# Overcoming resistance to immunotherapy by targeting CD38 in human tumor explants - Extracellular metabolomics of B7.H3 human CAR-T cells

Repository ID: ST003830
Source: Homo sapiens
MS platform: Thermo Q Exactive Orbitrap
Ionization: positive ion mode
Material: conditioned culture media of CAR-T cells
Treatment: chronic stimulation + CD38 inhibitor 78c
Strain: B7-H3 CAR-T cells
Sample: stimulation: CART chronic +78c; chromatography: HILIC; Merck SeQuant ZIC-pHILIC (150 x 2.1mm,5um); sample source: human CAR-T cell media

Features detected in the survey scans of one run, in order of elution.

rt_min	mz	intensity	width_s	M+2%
17.98	922.751	6.2e5	9	-
17.98	180.964	3.9e5	26	-
17.98	810.773	3.6e5	9	-
18.00	714.767	1.0e6	11	-
18.00	838.767	7.2e5	9	-
18.00	780.713	5.9e5	7	-
18.00	735.808	4.1e5	5	-
18.02	546.804	1.7e6	11	-
18.02	674.748	1.1e6	10	-
18.02	652.767	1.0e6	9	-
18.02	736.750	8.4e5	9	-
18.02	798.749	5.6e5	9	-
18.02	714.740	4.6e5	8	-
18.02	900.767	4.4e5	9	-
18.02	820.732	4.1e5	14	-
18.02	130.098	3.8e5	131	-
18.04	502.813	3.7e6	11	-
18.04	568.785	3.3e6	10	-
18.04	692.785	1.3e6	11	-
18.04	94.930	1.3e6	5	-
18.04	608.777	1.3e6	13	-
18.04	436.841	9.5e5	10	-
18.04	758.731	4.3e5	6	-
18.06	440.839	3.7e6	9	9
18.06	524.822	2.4e6	10	-
18.06	608.803	1.5e6	10	-
18.06	630.785	1.5e6	9	-
18.06	754.785	6.8e5	11	-
18.06	776.767	4.9e5	10	-
18.06	860.748	3.7e5	7	-
18.06	752.722	3.4e5	8	-
18.08	268.902	2.9e6	12	-
18.08	502.839	2.4e6	9	-
18.08	480.857	2.0e6	9	-
18.08	312.892	1.8e6	12	-
18.08	586.822	1.6e6	10	-
18.08	542.858	1.5e6	12	-
18.08	670.803	1.5e6	10	-
18.08	648.822	1.4e6	10	15
18.08	564.840	1.4e6	8	-
18.08	374.867	9.7e5	6	-
18.08	144.933	9.1e5	14	-
18.08	732.804	9.1e5	11	-
18.08	730.741	5.7e5	8	-
18.08	710.821	5.4e5	9	-
18.08	816.786	5.3e5	14	-
18.08	147.076	4.5e5	7	-
18.08	854.740	4.5e5	8	-
18.08	690.722	4.5e5	8	-
18.08	832.759	4.2e5	8	-
18.08	144.974	3.4e5	14	-
18.08	814.723	3.3e5	7	-
18.10	224.913	2.9e6	13	-
18.10	518.787	1.7e6	10	-
18.10	456.813	1.6e6	12	-
18.10	584.759	1.5e6	9	-
18.10	396.874	1.4e6	10	-
18.10	330.877	1.4e6	10	-
18.10	228.910	1.1e6	10	-
18.10	374.828	1.1e6	12	-
18.10	518.813	1.1e6	12	-
18.10	540.796	1.0e6	9	-
18.10	562.777	8.4e5	9	-
18.10	686.777	8.3e5	8	-
18.10	624.776	8.1e5	9	-
18.10	708.760	7.4e5	7	-
18.10	748.777	7.2e5	7	-
18.10	664.796	7.1e5	10	-
18.10	602.796	6.6e5	13	-
18.10	624.750	6.3e5	9	-
18.10	646.759	6.1e5	10	-
18.10	770.759	5.5e5	8	-
18.10	668.741	5.2e5	10	-
18.10	626.839	4.0e5	7	-
18.10	792.741	3.8e5	6	-
18.10	452.816	3.5e5	9	-
18.10	726.792	3.2e5	14	-
18.10	916.742	3.2e5	7	-
18.12	478.795	3.4e6	10	19
18.12	434.831	1.6e6	10	-
18.12	580.814	8.4e5	10	-
18.14	346.851	3.7e5	13	-
18.16	350.848	2.6e6	12	-
18.16	494.769	1.8e6	12	20
18.16	496.831	1.0e6	13	-
18.16	80.954	8.6e5	18	-
18.16	534.761	8.3e5	12	-
18.16	600.733	7.5e5	10	-
18.16	640.750	4.4e5	9	-
18.16	578.751	4.3e5	12	-
18.16	550.736	4.3e5	12	-
18.16	680.769	4.2e5	10	-
18.16	352.846	4.0e5	12	-
18.16	662.733	3.9e5	12	-
18.16	724.733	3.8e5	9	-
18.16	746.716	3.4e5	9	-
18.18	428.797	2.3e6	13	22
18.18	558.831	9.9e5	12	-
18.18	144.932	8.0e5	13	-
18.18	240.886	6.4e5	15	-
